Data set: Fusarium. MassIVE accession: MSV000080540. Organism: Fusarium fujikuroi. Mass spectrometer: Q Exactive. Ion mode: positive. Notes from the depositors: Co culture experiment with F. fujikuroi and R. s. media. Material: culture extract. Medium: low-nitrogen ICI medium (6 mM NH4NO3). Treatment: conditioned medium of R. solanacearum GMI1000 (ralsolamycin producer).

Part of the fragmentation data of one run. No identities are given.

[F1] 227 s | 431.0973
```text
- 70.0662 (3)
- 86.0973 (2)
- 89.0605 (2)
- 101.0604 (2)
- 121.0653 (4)
- 217.0499 (100)
- 218.0531 (14)
- 255.1018 (4)
- 259.0605 (10)
- 301.0710 (12)
- 302.0738 (2)
- 325.0702 (2)
- 337.0888 (2)
- 343.0810 (18)
- 344.0851 (5)
- 345.0971 (7)
```

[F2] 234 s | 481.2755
```text
- 73.0661 (3)
- 86.0972 (3)
- 97.1020 (3)
- 101.0607 (3)
- 115.0763 (4)
- 120.0812 (15)
- 121.0655 (3)
- 136.0766 (3)
- 151.0727 (14)
- 165.0885 (100)
- 166.0934 (5)
- 183.0998 (4)
- 195.0994 (40)
- 196.1025 (3)
- 213.1103 (4)
- 239.0400 (3)
- 313.1997 (3)
- 411.1285 (3)
```

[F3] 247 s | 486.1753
```text
- 70.0662 (5)
- 72.0819 (14)
- 73.0658 (5)
- 86.0972 (12)
- 100.1129 (8)
- 101.0603 (12)
- 114.0557 (2)
- 115.0759 (12)
- 116.0717 (3)
- 117.0554 (3)
- 121.0652 (3)
- 148.0963 (4)
- 151.0729 (8)
- 217.0495 (3)
- 326.1469 (3)
- 381.0566 (3)
- 468.1668 (4)
- 486.1730 (100)
```

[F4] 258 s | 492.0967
```text
- 72.0815 (5)
- 86.0971 (4)
- 227.1067 (4)
- 253.0674 (3)
- 255.1024 (7)
- 287.0551 (16)
- 287.1277 (9)
- 288.0621 (18)
- 289.0673 (3)
- 299.0529 (4)
- 331.0807 (13)
- 332.0891 (100)
- 333.0932 (22)
- 347.0584 (4)
- 380.1478 (4)
```

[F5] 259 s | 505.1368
```text
- 73.0657 (3)
- 86.0971 (3)
- 89.0606 (2)
- 101.0604 (3)
- 103.0396 (3)
- 107.0498 (6)
- 115.0757 (3)
- 121.0653 (3)
- 151.0392 (95)
- 152.0426 (7)
- 219.0287 (4)
- 263.0891 (100)
- 264.0924 (26)
- 265.0952 (4)
- 297.0762 (4)
- 325.0703 (2)
- 343.0817 (3)
- 345.0590 (2)
```

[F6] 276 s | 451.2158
```text
- 70.0661 (3)
- 72.0454 (3)
- 73.0657 (3)
- 75.0274 (5)
- 86.0971 (5)
- 101.0603 (3)
- 115.0761 (3)
- 116.0711 (3)
- 120.0814 (3)
- 121.0653 (2)
- 135.0809 (17)
- 173.0963 (3)
- 191.1082 (3)
- 209.1176 (24)
- 354.0712 (100)
- 355.0746 (22)
- 356.0768 (3)
- 451.2146 (9)
```

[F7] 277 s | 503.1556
```text
- 73.0657 (2)
- 101.0603 (3)
- 107.0497 (7)
- 121.0655 (2)
- 151.0391 (6)
- 217.0498 (100)
- 218.0532 (12)
- 259.0597 (5)
- 301.0707 (11)
- 343.0815 (22)
- 344.0846 (4)
```

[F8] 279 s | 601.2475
```text
- 151.0370 (3)
- 183.0633 (3)
- 213.0729 (2)
- 239.0528 (12)
- 241.0682 (4)
- 311.1104 (100)
- 312.1140 (21)
- 313.1261 (53)
- 313.1610 (3)
- 314.1304 (6)
- 315.1408 (3)
```

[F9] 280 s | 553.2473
```text
- 101.0606 (5)
- 121.0652 (5)
- 135.0808 (67)
- 136.0846 (5)
- 151.0730 (7)
- 173.0967 (20)
- 179.0373 (10)
- 191.1069 (17)
- 209.1175 (100)
- 210.1213 (13)
- 217.0496 (7)
- 253.1406 (6)
- 265.1409 (6)
- 283.1552 (10)
- 311.1099 (8)
- 476.2065 (6)
- 494.2162 (7)
- 553.2415 (5)
```

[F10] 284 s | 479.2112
```text
- 75.0273 (10)
- 103.0219 (7)
- 105.0375 (3)
- 135.0809 (74)
- 136.0842 (7)
- 161.0961 (5)
- 173.0963 (10)
- 191.1070 (14)
- 192.1103 (2)
- 209.1176 (100)
- 210.1208 (13)
- 479.2089 (13)
```

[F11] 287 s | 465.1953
```text
- 61.0118 (4)
- 89.0428 (2)
- 101.0604 (2)
- 135.0809 (88)
- 136.0842 (8)
- 161.0962 (6)
- 173.0964 (10)
- 191.1070 (20)
- 192.1107 (3)
- 209.1176 (100)
- 210.1209 (13)
```

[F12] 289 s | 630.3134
```text
- 75.0449 (7)
- 133.0655 (11)
- 135.0808 (76)
- 173.0965 (53)
- 191.1073 (21)
- 209.1175 (100)
- 210.1210 (12)
- 233.1174 (46)
- 243.1019 (10)
- 251.1278 (13)
- 269.1472 (8)
- 283.1546 (62)
- 284.1591 (12)
- 317.1372 (14)
- 335.1486 (8)
- 353.1596 (36)
- 541.2441 (19)
- 542.2435 (8)
```

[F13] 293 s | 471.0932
```text
- 101.0603 (2)
- 311.0551 (4)
- 339.0502 (100)
- 340.0535 (19)
- 341.0578 (2)
```

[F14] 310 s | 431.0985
```text
- 101.0605 (3)
- 105.0705 (2)
- 125.0602 (13)
- 151.0392 (100)
- 152.0426 (9)
- 170.0450 (2)
- 193.0503 (2)
- 219.0290 (6)
- 227.1068 (4)
- 235.0597 (5)
- 255.1016 (11)
- 256.1049 (2)
- 287.1278 (3)
- 289.1061 (3)
- 297.0761 (18)
- 298.0795 (4)
- 325.0708 (10)
- 343.0805 (5)
```

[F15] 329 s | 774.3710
```text
- 225.1632 (5)
- 241.1584 (4)
- 269.1537 (29)
- 270.1570 (5)
- 287.1644 (87)
- 288.1678 (16)
- 315.1594 (100)
- 316.1628 (20)
- 325.0715 (2)
- 333.1697 (3)
- 361.1650 (24)
- 362.1681 (4)
- 379.1752 (12)
- 380.1799 (2)
```

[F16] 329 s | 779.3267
```text
- 383.1466 (15)
- 384.1508 (3)
- 401.1574 (100)
- 402.1606 (23)
- 403.1630 (2)
```

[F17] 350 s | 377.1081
```text
- 105.0706 (100)
- 106.0739 (8)
- 120.0811 (3)
- 143.0707 (3)
- 179.0382 (6)
- 197.0493 (3)
- 205.0541 (3)
- 223.0644 (7)
- 277.0388 (6)
- 287.2008 (3)
- 295.0492 (23)
- 296.0526 (3)
- 330.2430 (3)
```

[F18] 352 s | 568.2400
```text
- 105.0707 (4)
- 133.0653 (6)
- 135.0809 (54)
- 136.0844 (5)
- 161.0961 (3)
- 173.0964 (62)
- 174.0999 (8)
- 191.0555 (5)
- 191.1071 (10)
- 207.1017 (5)
- 209.1176 (100)
- 210.1209 (13)
- 249.0607 (3)
- 283.1548 (4)
- 325.1288 (2)
- 365.1224 (5)
- 383.1335 (5)
- 436.1740 (2)
```

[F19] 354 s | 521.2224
```text
- 57.0346 (3)
- 75.0273 (6)
- 103.0220 (4)
- 105.0376 (3)
- 105.0706 (4)
- 117.0551 (100)
- 118.0584 (5)
- 135.0808 (11)
- 151.0392 (17)
- 152.0428 (3)
- 161.0961 (5)
- 173.0964 (10)
- 191.1070 (17)
- 192.1106 (2)
- 251.1276 (5)
- 521.2200 (5)
```

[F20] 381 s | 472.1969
```text
- 73.0658 (20)
- 101.0605 (42)
- 105.0705 (23)
- 107.0499 (32)
- 115.0759 (27)
- 121.0652 (44)
- 138.0677 (36)
- 153.0548 (49)
- 165.0905 (20)
- 185.1332 (26)
- 231.0650 (20)
- 255.1012 (25)
- 273.1492 (47)
- 314.0781 (53)
- 334.1433 (19)
- 454.1837 (29)
- 470.1764 (29)
- 472.1942 (100)
```

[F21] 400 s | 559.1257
```text
- 101.0601 (5)
- 151.0392 (100)
- 152.0428 (9)
- 173.0965 (5)
- 177.0186 (12)
- 217.0496 (5)
- 295.0609 (5)
- 318.1488 (5)
- 323.0551 (5)
- 325.0709 (10)
- 337.2534 (9)
- 351.0494 (8)
- 365.0656 (19)
- 366.0695 (6)
- 407.0769 (17)
- 468.3106 (9)
- 486.3211 (12)
- 487.3246 (8)
```

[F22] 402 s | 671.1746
```text
- 86.0609 (4)
- 101.0606 (3)
- 115.0761 (5)
- 135.0807 (9)
- 151.0395 (3)
- 173.0963 (8)
- 191.1077 (3)
- 209.1169 (8)
- 241.0473 (32)
- 242.0497 (5)
- 324.1366 (5)
- 329.0998 (100)
- 330.1051 (35)
- 331.1097 (5)
- 335.2380 (3)
- 337.2520 (7)
- 339.1399 (3)
- 412.2857 (4)
```

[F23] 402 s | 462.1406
```text
- 105.0705 (2)
- 125.0602 (11)
- 151.0392 (100)
- 152.0425 (8)
- 207.0652 (3)
- 233.0444 (4)
- 249.0757 (6)
- 271.0971 (2)
- 311.0915 (18)
- 312.0950 (3)
- 321.0606 (2)
- 335.2368 (4)
- 339.0863 (11)
- 340.0895 (3)
- 357.0967 (15)
- 358.0998 (3)
```

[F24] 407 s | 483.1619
```text
- 61.0117 (6)
- 135.0809 (47)
- 136.0841 (4)
- 161.0962 (5)
- 173.0964 (12)
- 183.0573 (6)
- 191.1068 (8)
- 227.0834 (100)
- 228.0867 (14)
- 229.0803 (20)
- 313.0711 (9)
- 317.2268 (5)
- 335.2372 (16)
- 336.2396 (5)
- 353.2473 (5)
- 410.2688 (11)
- 411.2717 (4)
- 428.2789 (8)
```

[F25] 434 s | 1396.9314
```text
- 158.0811 (2)
- 209.1327 (2)
- 227.1430 (2)
- 319.2418 (8)
- 337.2523 (28)
- 338.2556 (6)
- 412.2842 (100)
- 413.2873 (22)
- 430.2947 (32)
- 431.2979 (7)
- 448.3051 (4)
```

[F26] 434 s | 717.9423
```text
- 209.1332 (2)
- 227.1430 (2)
- 319.2418 (6)
- 337.2525 (18)
- 338.2556 (4)
- 412.2845 (39)
- 413.2876 (13)
- 430.2957 (8)
- 431.2982 (3)
- 504.2632 (100)
- 505.2663 (31)
- 506.2683 (6)
- 522.2736 (4)
```

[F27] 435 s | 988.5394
```text
- 337.2527 (4)
- 412.2849 (8)
- 413.2884 (3)
- 485.2091 (2)
- 486.2148 (2)
- 487.2120 (3)
- 502.2156 (6)
- 503.2216 (4)
- 504.2230 (9)
- 505.2232 (17)
- 506.2242 (8)
- 520.2336 (4)
- 521.2377 (5)
- 522.2363 (58)
- 523.2350 (100)
- 524.2349 (52)
- 525.2372 (7)
```

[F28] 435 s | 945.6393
```text
- 90.0558 (16)
- 172.0973 (5)
- 319.2424 (10)
- 335.2373 (10)
- 337.2527 (34)
- 338.2561 (8)
- 339.2908 (5)
- 410.2691 (13)
- 412.2845 (34)
- 413.2877 (7)
- 426.3002 (100)
- 427.3036 (30)
- 428.2775 (18)
- 430.2953 (9)
- 444.3112 (18)
- 445.3139 (5)
- 446.2885 (5)
- 464.3004 (7)
```

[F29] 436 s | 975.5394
```text
- 319.2426 (13)
- 337.2527 (35)
- 412.2846 (75)
- 413.2875 (20)
- 430.2946 (22)
- 456.2480 (23)
- 456.3102 (20)
- 474.2080 (54)
- 474.2598 (100)
- 475.2111 (17)
- 475.2627 (32)
- 492.2218 (40)
- 493.2253 (12)
- 510.2203 (13)
- 528.2432 (14)
- 847.5180 (27)
- 848.5255 (20)
- 939.5198 (10)
```

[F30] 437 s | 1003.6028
```text
- 76.0403 (5)
- 158.0813 (6)
- 209.1326 (5)
- 213.1640 (3)
- 227.1432 (7)
- 319.2422 (17)
- 320.2453 (5)
- 337.2525 (46)
- 338.2559 (13)
- 412.2845 (100)
- 413.2878 (33)
- 414.2912 (4)
- 430.2950 (10)
- 431.2986 (3)
- 500.3362 (5)
- 518.3478 (10)
- 519.3516 (5)
- 540.2205 (21)
```

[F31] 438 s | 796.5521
```text
- 76.0404 (5)
- 158.0811 (8)
- 159.1174 (2)
- 199.1493 (3)
- 209.1332 (4)
- 213.1646 (4)
- 227.1433 (5)
- 227.1802 (4)
- 319.2423 (18)
- 320.2457 (3)
- 337.2527 (44)
- 338.2558 (13)
- 412.2845 (100)
- 413.2882 (28)
- 414.2912 (3)
- 430.2947 (14)
- 431.3002 (3)
- 488.2983 (25)
```

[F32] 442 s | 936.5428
```text
- 337.2520 (3)
- 338.2556 (2)
- 412.2850 (5)
- 413.2905 (5)
- 414.2912 (4)
- 415.2931 (2)
- 470.2856 (3)
- 471.2355 (69)
- 472.1904 (7)
- 472.2399 (15)
- 488.2982 (100)
- 489.3017 (26)
- 490.3035 (3)
```

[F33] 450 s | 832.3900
```text
- 158.0810 (3)
- 319.2437 (5)
- 337.2532 (10)
- 338.2557 (3)
- 367.0814 (100)
- 368.0850 (20)
- 412.2848 (20)
- 413.2888 (5)
- 471.2367 (6)
- 504.2618 (3)
```

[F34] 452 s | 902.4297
```text
- 218.0425 (12)
- 267.1356 (16)
- 268.1390 (2)
- 335.1250 (4)
- 406.1630 (3)
- 436.1732 (17)
- 437.1766 (4)
- 454.1836 (100)
- 455.1873 (25)
- 456.1927 (2)
- 471.2354 (29)
- 472.2402 (8)
```

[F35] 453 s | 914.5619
```text
- 76.0403 (6)
- 158.0813 (7)
- 209.1154 (4)
- 209.1347 (5)
- 213.1642 (4)
- 227.1436 (7)
- 227.1793 (3)
- 241.1952 (3)
- 319.2423 (18)
- 320.2457 (4)
- 337.2529 (49)
- 338.2564 (13)
- 412.2847 (100)
- 413.2881 (31)
- 414.2920 (3)
- 430.2955 (14)
- 431.2985 (4)
- 471.2353 (4)
```

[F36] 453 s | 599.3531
```text
- 76.0403 (7)
- 135.0808 (3)
- 158.0814 (6)
- 159.1170 (3)
- 173.0962 (2)
- 199.1481 (3)
- 209.1334 (7)
- 213.1640 (4)
- 227.1433 (11)
- 227.1781 (3)
- 319.2422 (24)
- 320.2459 (6)
- 337.2527 (58)
- 338.2562 (15)
- 412.2846 (100)
- 413.2878 (30)
- 414.2902 (4)
- 430.2956 (4)
```

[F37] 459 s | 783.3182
```text
- 57.0710 (5)
- 71.0866 (4)
- 85.1021 (4)
- 115.0758 (3)
- 135.0810 (2)
- 209.1175 (2)
- 272.0809 (100)
- 273.0844 (17)
- 367.0810 (7)
- 454.1830 (11)
- 471.2357 (51)
- 472.1918 (2)
- 472.2453 (12)
```

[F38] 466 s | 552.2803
```text
- 117.0550 (24)
- 131.0704 (3)
- 133.0653 (3)
- 135.0808 (31)
- 136.0841 (3)
- 173.0963 (41)
- 174.0996 (5)
- 191.0553 (4)
- 191.1070 (9)
- 209.1175 (100)
- 210.1209 (13)
- 233.0999 (3)
- 251.1277 (4)
- 325.1279 (3)
- 337.2530 (5)
- 367.1747 (4)
- 412.2849 (9)
- 436.1732 (5)
```

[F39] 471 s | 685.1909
```text
- 115.0759 (3)
- 135.0807 (6)
- 151.0394 (2)
- 173.0964 (3)
- 209.1174 (3)
- 241.0471 (15)
- 245.0788 (2)
- 329.0999 (100)
- 330.1043 (25)
- 331.1104 (3)
- 337.2537 (4)
- 412.2838 (6)
```

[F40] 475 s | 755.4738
```text
- 239.1795 (19)
- 245.1537 (7)
- 253.1584 (4)
- 257.1898 (10)
- 271.1692 (12)
- 285.1851 (100)
- 286.1885 (22)
- 303.1959 (73)
- 304.1994 (14)
- 317.2268 (7)
- 331.1908 (27)
- 332.1943 (6)
- 335.2372 (21)
- 336.2401 (6)
- 353.2476 (39)
- 354.2510 (11)
- 371.2581 (17)
- 372.2613 (4)
```

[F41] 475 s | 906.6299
```text
- 319.2419 (5)
- 337.2529 (19)
- 338.2563 (4)
- 355.2633 (4)
- 429.3001 (100)
- 430.3034 (27)
- 431.3065 (2)
- 447.3105 (71)
- 448.3139 (20)
- 464.2828 (6)
- 500.2257 (4)
```

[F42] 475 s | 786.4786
```text
- 245.1538 (5)
- 271.1693 (91)
- 272.1728 (19)
- 299.1645 (100)
- 300.1677 (19)
- 317.1751 (7)
- 317.2274 (3)
- 335.2372 (15)
- 336.2401 (3)
- 345.1699 (34)
- 346.1740 (7)
- 353.2477 (44)
- 354.2509 (11)
- 363.1804 (24)
- 364.1840 (6)
- 371.2581 (17)
- 372.2618 (4)
- 389.2685 (10)
```

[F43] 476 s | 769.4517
```text
- 245.1535 (10)
- 253.1588 (7)
- 271.1693 (100)
- 272.1728 (19)
- 299.1646 (66)
- 300.1682 (14)
- 317.2263 (8)
- 335.2369 (28)
- 336.2406 (7)
- 345.1703 (5)
- 353.2476 (61)
- 354.2515 (14)
- 361.1246 (5)
- 361.1647 (4)
- 363.1808 (5)
- 371.2583 (25)
- 372.2617 (5)
- 389.2687 (7)
```

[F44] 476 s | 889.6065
```text
- 135.0806 (4)
- 209.1327 (3)
- 319.2428 (17)
- 320.2446 (3)
- 337.2527 (47)
- 338.2559 (12)
- 353.2468 (4)
- 355.2618 (5)
- 412.2849 (87)
- 413.2882 (24)
- 429.3008 (100)
- 430.2998 (67)
- 431.3007 (14)
- 447.3104 (29)
- 448.3109 (16)
- 466.3142 (5)
- 482.2162 (14)
- 483.2201 (5)
```

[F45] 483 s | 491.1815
```text
- 115.0760 (3)
- 117.0551 (3)
- 135.0809 (28)
- 136.0845 (3)
- 165.0908 (3)
- 173.0807 (3)
- 173.0962 (7)
- 194.0455 (4)
- 196.0614 (3)
- 209.1175 (100)
- 210.1212 (8)
- 227.0837 (5)
- 229.0802 (14)
- 230.0839 (14)
- 307.1543 (7)
- 455.2039 (43)
- 456.2079 (11)
- 491.1808 (90)
```

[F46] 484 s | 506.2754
```text
- 73.0660 (4)
- 101.0604 (3)
- 105.0707 (4)
- 117.0551 (4)
- 135.0808 (26)
- 173.0964 (11)
- 209.1175 (100)
- 210.1209 (11)
- 211.1123 (5)
- 213.1281 (4)
- 239.1083 (4)
- 321.1715 (6)
- 335.2373 (5)
- 337.2512 (4)
- 353.2477 (6)
- 367.3204 (7)
- 468.2389 (4)
- 469.2412 (3)
```

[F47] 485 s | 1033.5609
```text
- 436.1731 (38)
- 437.1769 (8)
- 466.3311 (2)
- 484.3402 (2)
- 520.3636 (3)
- 560.3558 (100)
- 561.3594 (36)
- 562.3636 (6)
```

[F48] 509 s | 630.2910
```text
- 121.0653 (100)
- 122.0686 (9)
- 135.0808 (11)
- 173.0962 (6)
- 209.1167 (5)
- 329.1745 (4)
- 337.2527 (4)
- 355.2610 (3)
- 412.2848 (4)
- 471.2335 (4)
- 486.2534 (7)
- 541.2416 (11)
- 542.2450 (5)
- 542.3458 (9)
- 543.3488 (3)
- 544.3251 (5)
- 557.1974 (6)
- 558.2019 (3)
```

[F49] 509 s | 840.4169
```text
- 133.0654 (8)
- 135.0809 (79)
- 136.0838 (6)
- 147.0806 (4)
- 159.0805 (7)
- 173.0964 (31)
- 174.0995 (4)
- 191.1070 (14)
- 209.1175 (100)
- 210.1210 (12)
- 233.1172 (13)
- 317.1381 (4)
- 325.1800 (20)
- 326.1840 (4)
- 353.1600 (6)
- 454.1832 (8)
- 493.2585 (19)
- 494.2631 (8)
```

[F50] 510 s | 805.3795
```text
- 133.0651 (10)
- 135.0809 (100)
- 136.0840 (8)
- 147.0810 (5)
- 159.0806 (12)
- 161.0963 (3)
- 173.0963 (35)
- 174.0998 (4)
- 189.0911 (3)
- 191.1068 (15)
- 209.1175 (95)
- 210.1206 (10)
- 233.1171 (16)
- 243.1005 (4)
- 325.1801 (13)
- 326.1829 (3)
- 454.1822 (4)
- 493.2567 (4)
```

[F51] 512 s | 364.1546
```text
- 73.0659 (46)
- 101.0604 (100)
- 105.0706 (64)
- 115.0758 (89)
- 121.0653 (53)
- 129.0916 (37)
- 139.0755 (49)
- 143.0708 (29)
- 152.0347 (27)
- 165.0908 (27)
- 170.0448 (100)
- 239.1070 (64)
- 269.1899 (32)
- 288.1387 (59)
- 306.1496 (28)
- 313.1805 (34)
- 347.1600 (36)
- 364.1526 (52)
```

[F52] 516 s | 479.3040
```text
- 101.0604 (3)
- 105.0705 (9)
- 107.0498 (5)
- 209.1169 (3)
- 217.1702 (5)
- 226.1799 (3)
- 253.1465 (58)
- 254.1505 (9)
- 255.1435 (11)
- 337.2521 (2)
- 339.2897 (12)
- 340.2920 (2)
- 436.2850 (100)
- 437.2882 (31)
- 438.2829 (28)
- 479.3034 (74)
```

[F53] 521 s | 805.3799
```text
- 115.0757 (3)
- 133.0653 (6)
- 135.0809 (100)
- 136.0850 (9)
- 147.0810 (5)
- 151.0392 (8)
- 159.0808 (5)
- 173.0962 (32)
- 174.0999 (3)
- 191.1074 (12)
- 209.1176 (83)
- 210.1215 (10)
- 233.1167 (5)
- 325.1807 (18)
- 436.1732 (18)
- 437.1736 (6)
- 493.2586 (10)
- 494.2625 (3)
```

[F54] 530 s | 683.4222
```text
- 115.0759 (3)
- 117.0551 (4)
- 132.0663 (3)
- 135.0810 (4)
- 136.0761 (31)
- 142.0505 (3)
- 160.0604 (3)
- 162.0552 (14)
- 173.0963 (6)
- 209.1166 (3)
- 240.2686 (100)
- 241.2721 (17)
- 245.0924 (6)
- 267.0977 (15)
- 277.1183 (3)
- 303.0977 (15)
- 337.2534 (6)
- 412.2843 (6)
```

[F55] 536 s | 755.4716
```text
- 227.1797 (3)
- 245.1542 (5)
- 255.1743 (8)
- 273.1847 (6)
- 283.1694 (40)
- 284.1725 (7)
- 285.1847 (3)
- 301.1801 (17)
- 311.1646 (11)
- 319.2430 (3)
- 329.1750 (13)
- 337.2531 (6)
- 346.1999 (5)
- 347.1841 (7)
- 355.2632 (100)
- 356.2663 (24)
- 373.2738 (12)
- 374.2751 (3)
```

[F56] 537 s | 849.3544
```text
- 267.1356 (7)
- 274.1052 (5)
- 355.2629 (8)
- 356.2666 (3)
- 412.7052 (2)
- 421.1484 (2)
- 436.1730 (100)
- 437.1764 (27)
- 438.1862 (16)
- 439.1868 (10)
```

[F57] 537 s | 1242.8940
```text
- 337.2527 (4)
- 355.2632 (100)
- 356.2664 (20)
- 373.2738 (77)
- 374.2771 (18)
- 391.2843 (4)
- 426.3209 (7)
```

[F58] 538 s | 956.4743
```text
- 151.0392 (3)
- 267.1354 (5)
- 274.1048 (3)
- 436.1730 (100)
- 437.1763 (26)
- 438.1869 (11)
- 543.2929 (60)
- 544.2973 (17)
- 545.3008 (2)
```

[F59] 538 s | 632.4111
```text
- 135.0807 (2)
- 173.0961 (3)
- 245.1535 (5)
- 319.2424 (3)
- 337.2528 (6)
- 355.2632 (100)
- 356.2664 (27)
- 357.2706 (4)
- 373.2741 (10)
- 374.2772 (3)
- 429.2330 (3)
- 447.2420 (25)
- 448.2468 (8)
- 465.2524 (47)
- 466.2567 (12)
- 483.2647 (3)
- 543.3500 (2)
- 544.3247 (6)
```

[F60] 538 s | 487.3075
```text
- 79.0222 (100)
- 135.0808 (9)
- 170.0450 (8)
- 173.0964 (24)
- 185.1331 (5)
- 211.1121 (19)
- 213.1282 (8)
- 239.1068 (15)
- 240.1097 (4)
- 245.1542 (5)
- 318.1495 (4)
- 336.1602 (5)
- 337.2532 (6)
- 355.2633 (77)
- 356.2665 (22)
- 373.2735 (7)
- 447.2433 (7)
- 465.2524 (14)
```

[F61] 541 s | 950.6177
```text
- 337.2527 (5)
- 355.2632 (100)
- 356.2665 (26)
- 373.2737 (15)
- 374.2770 (4)
- 489.2843 (4)
- 543.2950 (3)
```

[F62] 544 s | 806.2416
```text
- 135.0808 (2)
- 170.0452 (4)
- 213.1277 (2)
- 300.1383 (2)
- 305.1179 (2)
- 318.1490 (8)
- 319.1534 (3)
- 355.2631 (2)
- 378.1704 (3)
- 393.0580 (61)
- 394.0618 (12)
- 436.1732 (100)
- 437.1765 (25)
- 438.1848 (4)
```

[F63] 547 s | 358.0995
```text
- 269.0810 (6)
- 283.0965 (3)
- 295.0972 (5)
- 311.0915 (9)
- 312.0952 (2)
- 313.1072 (7)
- 315.0865 (65)
- 316.0900 (16)
- 317.0919 (3)
- 324.0631 (47)
- 325.0663 (10)
- 326.0691 (2)
- 339.0865 (100)
- 340.0898 (27)
- 341.0925 (4)
- 356.2672 (7)
```

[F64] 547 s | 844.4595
```text
- 170.0452 (5)
- 185.1329 (7)
- 211.1119 (3)
- 213.1278 (24)
- 239.1064 (6)
- 241.1227 (4)
- 265.1229 (3)
- 288.1374 (3)
- 293.1527 (5)
- 318.1495 (8)
- 336.1597 (10)
- 346.1460 (3)
- 364.1550 (6)
- 378.1720 (4)
- 396.1812 (4)
- 436.1732 (100)
- 437.1766 (27)
- 438.1864 (6)
```

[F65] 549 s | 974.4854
```text
- 355.2632 (33)
- 356.2662 (9)
- 373.2729 (2)
- 414.2997 (4)
- 437.1562 (2)
- 454.1834 (16)
- 455.1864 (4)
- 543.2928 (100)
- 544.2969 (28)
- 545.3011 (3)
```

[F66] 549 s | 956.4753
```text
- 135.0809 (3)
- 173.0966 (3)
- 209.1171 (2)
- 213.1270 (3)
- 267.1356 (5)
- 335.1252 (2)
- 406.1630 (3)
- 436.1730 (93)
- 437.1766 (24)
- 438.1878 (17)
- 454.1836 (10)
- 455.1877 (2)
- 508.2300 (7)
- 526.2418 (32)
- 527.2458 (6)
- 543.2930 (100)
- 544.2968 (30)
- 545.2969 (3)
```

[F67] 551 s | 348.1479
```text
- 119.0860 (5)
- 139.0757 (4)
- 147.0807 (12)
- 164.0832 (4)
- 165.0913 (23)
- 166.0947 (11)
- 184.0641 (13)
- 193.0698 (16)
- 202.0754 (99)
- 203.0779 (4)
- 211.0808 (60)
- 221.0482 (4)
- 239.0590 (12)
- 257.0699 (4)
- 266.1063 (34)
- 275.1117 (100)
- 276.1144 (9)
- 288.1388 (6)
```

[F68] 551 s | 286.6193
```text
- 56.9659 (3)
- 119.0860 (11)
- 147.0807 (25)
- 148.0839 (3)
- 165.0913 (10)
- 180.0803 (6)
- 184.0643 (12)
- 193.0699 (14)
- 202.0754 (100)
- 203.0783 (5)
- 211.0808 (65)
- 212.0834 (3)
- 221.0487 (7)
- 239.0591 (19)
- 257.0696 (7)
- 266.1062 (15)
- 275.1117 (41)
- 276.1148 (4)
```

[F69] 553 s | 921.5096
```text
- 76.0403 (9)
- 158.0814 (7)
- 159.1169 (4)
- 185.1330 (9)
- 209.1332 (9)
- 213.1278 (17)
- 213.1626 (5)
- 227.1435 (12)
- 241.1223 (5)
- 318.1493 (5)
- 319.2424 (24)
- 320.2459 (6)
- 336.1589 (5)
- 337.2527 (57)
- 338.2559 (15)
- 412.2847 (100)
- 413.2878 (29)
- 414.2917 (3)
```

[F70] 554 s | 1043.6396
```text
- 76.0403 (6)
- 158.0814 (6)
- 159.1168 (2)
- 209.1329 (8)
- 213.1642 (4)
- 227.1432 (9)
- 227.1786 (3)
- 319.2424 (21)
- 320.2459 (4)
- 337.2527 (54)
- 338.2563 (13)
- 412.2845 (100)
- 413.2880 (28)
- 414.2895 (2)
- 430.2954 (3)
```

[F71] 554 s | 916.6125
```text
- 76.0403 (5)
- 158.0816 (4)
- 209.1327 (4)
- 213.1640 (3)
- 227.1432 (7)
- 319.2421 (16)
- 320.2450 (4)
- 337.2527 (47)
- 338.2559 (12)
- 412.2846 (100)
- 413.2879 (30)
- 414.2912 (3)
- 426.1908 (2)
- 430.2943 (4)
- 472.3075 (3)
```

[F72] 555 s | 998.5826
```text
- 76.0403 (6)
- 158.0812 (6)
- 159.1167 (3)
- 199.1491 (3)
- 209.1329 (6)
- 213.1643 (5)
- 227.1436 (8)
- 319.2424 (20)
- 320.2452 (4)
- 337.2527 (53)
- 338.2561 (12)
- 412.2846 (100)
- 413.2882 (25)
- 414.2960 (6)
- 486.2535 (3)
- 505.2227 (4)
- 506.2236 (4)
- 546.2750 (7)
```

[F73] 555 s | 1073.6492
```text
- 76.0403 (6)
- 158.0815 (7)
- 319.2423 (8)
- 321.2584 (9)
- 337.2525 (22)
- 338.2551 (6)
- 339.2684 (20)
- 340.2705 (5)
- 412.2848 (45)
- 413.2877 (14)
- 414.3000 (100)
- 415.3036 (25)
- 502.2167 (8)
- 503.2219 (6)
- 504.2250 (23)
- 505.2238 (74)
- 506.2249 (40)
- 507.2285 (8)
```

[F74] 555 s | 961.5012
```text
- 313.2737 (2)
- 337.2528 (5)
- 412.2845 (10)
- 413.2879 (4)
- 454.1844 (5)
- 470.2878 (34)
- 471.2913 (8)
- 530.3092 (100)
- 531.3123 (30)
- 532.3138 (3)
```
